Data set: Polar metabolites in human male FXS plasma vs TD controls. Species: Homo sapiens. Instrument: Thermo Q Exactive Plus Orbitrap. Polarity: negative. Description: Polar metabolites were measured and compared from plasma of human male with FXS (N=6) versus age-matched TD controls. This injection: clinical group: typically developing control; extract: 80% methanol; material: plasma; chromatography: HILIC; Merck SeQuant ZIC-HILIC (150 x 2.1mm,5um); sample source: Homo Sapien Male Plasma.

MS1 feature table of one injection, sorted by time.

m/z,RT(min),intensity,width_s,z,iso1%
213.078,6.83,1.0e5,19,-,-
100.003,6.83,8.5e4,23,-,-
229.072,6.83,7.6e4,110,-,-
323.988,6.83,6.6e4,17,-,-
133.051,6.85,8.3e5,23,-,-
170.996,6.85,7.1e5,103,-,-
225.089,6.85,3.3e5,7,-,-
406.903,6.85,2.9e5,81,-,-
135.044,6.85,2.8e5,33,-,-
164.082,6.85,1.5e5,43,-,-
484.880,6.85,1.0e5,30,-,-
217.072,6.85,9.8e4,20,-,-
143.070,6.85,8.7e4,31,-,-
358.003,6.85,8.3e4,16,-,-
115.029,6.85,7.2e4,6,-,-
217.119,6.85,7.2e4,9,-,-
93.033,6.88,6.3e5,33,-,-
232.028,6.88,4.9e5,13,-,-
204.030,6.88,1.3e5,13,-,-
136.990,6.88,9.9e4,58,-,-
154.086,6.88,7.5e4,28,-,-
134.017,6.90,1.0e5,24,-,-
134.972,6.90,9.3e4,10,-,-
155.946,6.92,6.2e5,71,-,-
156.943,6.92,5.1e5,63,-,-
241.072,6.92,3.6e5,11,1,12
166.050,6.92,8.1e4,23,-,-
310.902,6.95,8.0e5,57,-,-
131.034,6.95,7.3e5,6,-,-
234.921,6.95,3.4e5,59,-,-
269.063,6.95,2.1e5,14,-,-
294.888,6.95,2.1e5,17,-,-
74.992,6.95,9.2e4,50,-,-
138.055,6.95,8.7e4,27,-,-
123.901,6.95,8.1e4,9,-,-
247.094,6.95,8.6e4,15,-,-
431.120,6.95,6.6e4,38,1,20
78.966,6.97,4.0e5,100,-,-
293.891,6.97,2.9e5,15,-,-
90.970,6.97,2.8e5,123,-,-
165.018,6.97,1.7e5,64,-,-
142.040,6.97,1.1e5,11,-,-
94.970,6.97,8.6e4,7,-,-
136.014,6.97,7.2e4,9,-,-
285.041,6.97,7.1e4,13,-,-
115.002,7.00,5.0e5,164,-,-
341.109,7.00,2.7e5,47,1,20
141.066,7.00,1.0e5,24,-,-
215.056,7.00,9.6e4,40,-,-
111.044,7.00,7.0e4,6,-,-
139.039,7.00,6.6e4,17,-,-
114.018,7.02,5.5e5,14,-,-
124.006,7.02,1.1e5,61,-,-
383.973,7.02,7.7e4,10,-,-
108.019,7.04,6.7e5,9,-,-
184.062,7.04,4.0e5,13,-,-
146.035,7.04,3.3e5,13,-,-
183.067,7.04,3.2e5,10,-,-
201.077,7.04,2.9e5,11,-,-
188.057,7.04,2.7e5,7,-,-
96.055,7.04,2.4e5,10,-,-
166.061,7.04,2.3e5,10,-,-
161.082,7.04,2.3e5,11,-,-
120.019,7.04,2.3e5,10,-,-
134.071,7.04,2.2e5,11,-,-
211.073,7.04,2.2e5,11,-,-
138.030,7.04,2.1e5,11,-,-
199.062,7.04,2.0e5,9,-,-
156.056,7.04,2.0e5,11,-,-
200.057,7.04,1.9e5,11,-,-
165.077,7.04,1.9e5,11,-,-
174.066,7.04,1.9e5,11,-,-
76.003,7.04,1.8e5,11,-,-
158.035,7.04,1.8e5,11,-,-
158.071,7.04,1.5e5,10,-,-
176.082,7.04,1.5e5,6,-,-
223.073,7.04,1.5e5,3,-,-
155.035,7.04,1.5e5,7,-,-
182.046,7.04,1.4e5,11,-,-
162.030,7.04,1.4e5,10,-,-
97.003,7.04,1.4e5,6,-,-
137.046,7.04,1.3e5,10,-,-
153.030,7.04,1.3e5,6,-,-
217.083,7.04,1.3e5,18,-,-
203.057,7.04,1.3e5,11,-,-
217.072,7.04,1.3e5,11,-,-
137.986,7.04,1.2e5,41,-,-
122.071,7.04,1.1e5,7,-,-
222.078,7.04,1.1e5,4,-,-
140.045,7.04,1.0e5,9,-,-
220.083,7.04,1.0e5,3,-,-
227.068,7.04,9.8e4,4,-,-
126.019,7.04,9.6e4,7,-,-
218.068,7.04,9.5e4,9,-,-
188.093,7.04,9.3e4,11,-,-
231.088,7.04,8.1e4,7,-,-
174.041,7.04,7.6e4,10,-,-
226.084,7.04,7.4e4,4,-,-
221.067,7.04,6.8e4,7,-,-
386.973,7.07,1.5e5,11,1,21
144.029,7.07,1.3e5,13,-,-
89.013,7.07,1.3e5,11,-,-
138.019,7.07,8.9e4,37,-,-
146.081,7.07,8.0e4,16,-,-
96.044,7.07,7.3e4,20,-,-
136.032,7.09,6.9e5,11,-,-
167.028,7.09,3.3e5,4,-,-
112.998,7.09,1.4e5,18,-,-
167.033,7.09,1.0e5,6,-,-
171.076,7.09,9.8e4,14,-,-
164.071,7.09,9.2e4,10,-,-
167.008,7.09,8.4e4,13,-,-
169.020,7.09,7.5e4,20,-,-
167.012,7.11,5.1e5,10,-,-
80.915,7.11,4.5e5,4,-,-
139.025,7.11,2.0e5,13,-,-
167.010,7.11,1.8e5,20,-,-
278.070,7.11,1.0e5,9,1,11
147.029,7.11,7.5e4,6,-,-
307.006,7.11,6.8e4,9,-,-
303.058,7.12,4.3e5,10,1,12
287.052,7.12,1.3e5,12,-,-
238.007,7.12,8.7e4,7,-,-
182.031,7.14,7.6e5,11,-,-
167.027,7.14,3.6e5,4,-,-
239.003,7.14,3.2e5,9,-,-
222.098,7.14,2.4e5,6,-,-
308.995,7.14,1.1e5,11,-,-
297.022,7.14,1.1e5,9,-,-
112.014,7.14,9.0e4,17,-,-
78.973,7.14,6.8e4,9,-,-
166.012,7.16,7.3e5,21,-,-
180.999,7.16,4.9e5,13,-,-
165.005,7.16,3.9e5,16,-,-
183.015,7.16,2.3e5,14,-,-
103.002,7.16,1.7e5,31,-,-
316.981,7.16,1.3e5,9,1,10
199.010,7.16,1.3e5,11,-,-
87.019,7.16,1.3e5,13,-,-
99.044,7.16,8.9e4,30,-,-
126.027,7.16,7.6e4,17,-,-
80.964,7.18,6.0e5,9,-,-
189.002,7.18,5.4e5,16,-,-
124.014,7.18,4.2e5,24,-,-
164.038,7.18,2.3e5,13,-,-
163.024,7.18,1.9e5,24,-,-
205.072,7.18,1.2e5,11,-,-
479.197,7.18,1.2e5,9,1,26
136.039,7.18,9.4e4,34,-,-
493.213,7.19,1.1e5,9,1,26
335.066,7.19,9.4e4,13,-,-
547.042,7.21,1.5e5,12,-,-
94.950,7.21,8.5e4,14,-,-
167.014,7.23,5.8e5,14,-,-
258.982,7.23,2.3e5,16,-,-
222.978,7.23,7.4e4,13,-,-
245.114,7.24,9.0e4,13,-,-
93.033,7.26,6.2e5,23,-,-
162.066,7.26,4.5e5,14,-,-
160.051,7.26,4.4e5,6,-,-
187.062,7.26,3.8e5,13,-,-
119.024,7.26,3.7e5,16,-,-
133.040,7.26,3.5e5,10,-,-
116.024,7.26,3.1e5,9,-,-
137.035,7.26,2.9e5,14,-,-
173.092,7.26,2.9e5,18,-,-
89.013,7.26,2.5e5,9,-,-
156.056,7.26,2.4e5,10,-,-
140.918,7.26,2.2e5,13,-,-
212.094,7.26,2.1e5,18,-,-
138.066,7.26,2.0e5,16,-,-
120.019,7.26,2.0e5,10,-,-
196.062,7.26,2.0e5,11,-,-
191.093,7.26,1.9e5,6,-,-
134.071,7.26,1.8e5,9,-,-
158.035,7.26,1.8e5,9,-,-
200.093,7.26,1.8e5,11,-,-
260.980,7.26,1.8e5,17,-,-
203.093,7.26,1.8e5,13,-,-
166.061,7.26,1.8e5,13,-,-
94.003,7.26,1.7e5,9,-,-
211.073,7.26,1.7e5,13,-,-
204.088,7.26,1.7e5,7,-,-
158.071,7.26,1.6e5,17,-,-
255.100,7.26,1.6e5,4,-,-
135.066,7.26,1.5e5,7,-,-
138.030,7.26,1.5e5,18,-,-
174.066,7.26,1.5e5,11,-,-
178.061,7.26,1.4e5,9,-,-
185.046,7.26,1.3e5,26,-,-
199.073,7.26,1.2e5,11,-,-
188.093,7.26,1.2e5,7,-,-
176.082,7.26,1.2e5,6,-,-
117.045,7.26,1.2e5,7,-,-
148.062,7.26,1.1e5,10,-,-
176.045,7.26,1.1e5,14,-,-
172.070,7.26,1.1e5,7,-,-
151.061,7.26,1.1e5,18,-,-
118.003,7.26,1.1e5,13,-,-
110.043,7.26,1.0e5,10,-,-
